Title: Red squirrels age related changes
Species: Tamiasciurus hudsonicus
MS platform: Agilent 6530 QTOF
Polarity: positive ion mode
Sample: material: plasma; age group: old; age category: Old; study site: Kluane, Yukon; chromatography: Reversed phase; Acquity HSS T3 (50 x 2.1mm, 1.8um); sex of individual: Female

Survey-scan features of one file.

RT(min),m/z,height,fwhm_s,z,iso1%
28.82,671.742,1.9e4,11,1,44
28.82,932.998,1.1e4,17,-,-
28.82,159.992,5.0e3,55,-,-
28.82,830.907,4.1e3,8,1,44
28.82,660.699,4.0e3,12,1,38
28.83,966.003,4.6e3,41,1,67
28.84,882.764,9.5e3,4,-,-
28.84,902.786,4.1e3,4,-,-
28.86,954.026,4.1e3,26,-,-
28.89,186.998,1.3e4,55,-,-
28.89,930.050,6.0e3,11,1,55
28.91,603.684,4.2e3,33,1,45
28.93,947.976,7.8e3,28,-,-
28.94,829.927,1.2e4,13,1,60
28.95,142.995,4.4e3,55,-,-
28.96,884.014,7.4e3,55,-,-
28.97,948.983,5.0e3,21,-,-
28.98,783.851,4.3e3,49,-,-
29.00,741.744,5.7e3,11,-,-
29.02,145.960,1.4e4,55,-,-
29.02,927.044,5.0e3,6,-,-
29.04,909.989,7.0e3,32,1,53
29.04,744.765,3.8e3,12,-,-
29.05,903.047,5.1e3,16,-,-
29.06,909.011,8.8e3,51,-,-
29.08,174.971,7.1e3,55,-,-
29.11,715.715,9.5e3,12,1,52
29.14,141.964,1.3e4,55,-,-
29.14,903.039,5.1e3,7,-,-
29.14,916.001,3.8e3,14,-,-
29.16,821.883,6.6e3,39,-,-
29.18,923.015,1.4e4,26,-,-
29.19,735.783,2.5e4,11,1,52
29.19,896.992,4.6e3,48,-,-
29.19,885.017,4.2e3,54,-,-
29.19,718.736,4.5e3,27,-,-
29.21,922.010,2.3e4,25,-,-
29.21,895.981,8.2e3,51,-,-
29.21,894.953,5.9e3,14,-,-
29.23,924.005,7.9e3,38,-,-
29.23,913.018,4.6e3,9,-,-
29.24,176.967,4.5e3,55,-,-
29.24,913.024,4.3e3,28,-,-
29.29,919.994,1.0e4,33,1,55
29.30,685.715,1.9e4,9,1,45
29.31,922.269,8.1e3,42,-,-
29.33,930.038,7.1e3,4,-,-
29.33,915.065,3.9e3,52,-,-
29.34,870.940,1.2e4,13,1,72
29.34,927.001,8.7e3,13,-,-
29.34,901.055,1.7e4,45,-,-
29.35,925.983,1.4e4,25,-,-
29.35,822.887,4.2e3,38,-,-
29.36,929.079,1.0e4,52,-,-
29.36,952.006,5.8e3,55,-,-
29.39,903.041,5.5e3,29,-,-
29.39,902.052,1.3e4,47,-,-
29.39,954.019,4.1e3,32,-,-
29.40,930.048,7.3e3,4,-,-
29.40,733.749,3.8e3,34,-,-
29.43,935.997,1.5e4,27,-,-
29.43,672.773,3.8e3,2,-,-
29.44,958.028,3.8e3,28,-,-
29.45,937.004,9.0e3,11,1,51
29.48,927.010,6.0e3,5,-,-
29.48,101.961,5.1e3,55,-,-
29.48,699.794,4.9e3,10,-,-
29.49,882.763,4.4e3,3,-,-
29.50,698.792,9.6e3,10,-,-
29.50,74.088,4.1e3,55,-,-
29.50,726.832,4.0e3,11,-,-
29.52,930.081,7.3e3,3,-,-
29.53,182.987,4.8e3,19,-,-
29.54,925.005,4.7e3,35,-,-
29.58,168.983,2.6e4,8,-,-
29.58,141.959,1.2e4,8,-,-
29.59,903.747,8.3e3,8,-,-
29.59,900.805,1.4e4,8,-,-
29.59,925.726,1.4e4,8,1,58
29.59,632.638,1.3e4,7,1,48
29.59,186.982,1.1e4,8,1,13
29.59,927.739,9.1e3,8,-,-
29.59,921.750,6.4e3,7,1,74
29.60,650.648,2.3e4,8,1,45
29.60,920.754,4.0e3,9,-,-
29.64,140.995,8.9e3,8,-,-
29.64,908.758,7.1e3,8,-,-
29.64,369.353,1.1e4,8,-,-
29.64,881.754,8.1e3,7,-,-
29.64,879.693,5.6e3,8,1,61
29.64,733.567,3.9e3,8,-,-
29.65,902.779,4.7e3,14,-,-
29.65,169.984,4.6e3,8,-,-
29.67,701.552,1.4e4,8,1,50
29.67,735.590,5.5e3,8,1,64
29.67,877.732,5.4e3,8,-,-
29.67,159.982,4.9e3,8,-,-
29.67,949.721,4.8e3,8,1,60
29.67,720.577,4.0e3,8,-,-
29.68,741.547,1.4e4,6,-,-
29.68,145.954,1.2e4,8,-,-
29.68,901.796,1.0e4,8,-,-
29.68,910.727,9.1e3,6,1,42
29.68,932.755,7.0e3,9,-,-
29.68,951.736,6.7e3,8,-,-
29.68,924.732,5.9e3,10,-,-
29.68,882.761,5.2e3,9,-,-
29.70,929.977,1.7e4,13,-,-
29.70,742.748,7.2e3,8,-,-
29.70,921.014,3.9e3,12,-,-
29.71,930.969,1.2e4,14,-,-
29.72,702.737,7.7e3,12,-,-
29.73,881.758,9.0e3,3,-,-
29.79,589.607,4.0e3,11,1,56
29.79,919.998,7.9e3,14,-,-
29.82,819.871,4.3e3,14,-,-
29.96,915.988,4.0e3,5,-,-
